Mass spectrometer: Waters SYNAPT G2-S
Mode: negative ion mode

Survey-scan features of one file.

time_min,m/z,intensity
3.42,451.121,1.1e3
3.42,251.090,8.9e2
3.42,461.155,6.3e2
3.42,329.158,4.9e2
3.48,448.226,1.7e3
3.48,313.038,1.7e3
3.48,515.210,1.3e3
3.48,313.165,1.1e3
3.48,497.238,7.1e2
3.48,373.186,3.7e2
3.56,258.134,1.7e3
3.56,135.045,1.6e3
3.56,269.139,1.5e3
3.56,493.169,7.4e2
3.56,179.055,6.5e2
3.56,405.211,4.2e2
3.56,307.117,4.0e2
3.62,407.064,1.3e3
3.62,281.139,1.2e3
3.62,506.224,8.6e2
3.62,511.177,7.2e2
3.62,429.047,6.8e2
3.62,457.170,6.5e2
3.70,217.048,1.4e3
3.70,493.208,1.4e3
3.70,423.130,5.1e2
3.76,407.191,1.2e3
3.76,225.113,8.8e2
3.76,386.090,6.6e2
3.76,414.123,4.7e2
3.76,463.216,4.4e2
3.83,513.171,1.4e3
3.83,497.104,1.2e3
3.83,259.181,1.1e3
3.83,513.194,1.0e3
3.83,369.117,7.1e2
3.83,513.069,3.9e2
3.83,194.039,3.6e2
3.89,229.144,1.9e3
3.89,289.165,1.7e3
3.89,457.206,1.2e3
3.89,303.171,8.8e2
3.89,461.200,6.9e2
3.89,151.923,5.5e2
3.89,312.180,2.6e2
3.95,528.116,1.7e3
3.95,541.262,1.6e3
3.95,431.151,1.6e3
3.95,181.087,8.9e2
3.95,355.104,8.3e2
3.95,281.102,7.2e2
3.95,405.113,3.1e2
4.03,269.103,1.4e3
4.03,316.121,1.1e3
4.03,295.116,6.5e2
4.03,400.132,6.1e2
4.03,254.926,3.7e2
4.03,243.879,3.1e2
4.09,287.149,1.8e3
4.09,179.071,1.4e3
4.09,443.173,8.3e2
4.09,309.132,6.7e2
4.09,146.961,6.1e2
4.09,285.169,5.9e2
4.09,265.144,5.2e2
4.09,445.167,4.1e2
4.09,423.126,3.4e2
4.09,339.867,3.1e2
4.09,333.135,2.5e2
4.17,490.076,1.2e3
4.17,387.127,5.9e2
4.17,409.110,5.7e2
4.17,186.929,4.7e2
4.23,525.269,8.7e2
4.23,444.194,8.1e2
4.23,223.097,6.7e2
4.23,549.225,5.6e2
4.23,539.172,3.5e2
4.23,257.140,3.3e2
4.31,539.247,1.9e3
4.31,267.123,1.8e3
4.31,421.111,1.0e3
4.31,167.071,8.2e2
4.36,495.187,1.8e3
4.36,473.183,7.4e2
4.36,389.181,6.0e2
4.36,180.973,5.2e2
4.36,349.185,3.9e2
4.42,453.137,1.4e3
4.42,267.160,6.1e2
4.42,348.150,3.2e2
4.50,411.126,1.9e3
4.50,339.142,1.1e3
4.50,356.115,7.2e2
4.56,361.185,1.9e3
4.56,465.116,9.3e2
4.56,494.165,6.1e2
4.56,157.014,6.0e2
4.56,753.289,4.9e2
4.56,415.196,3.8e2
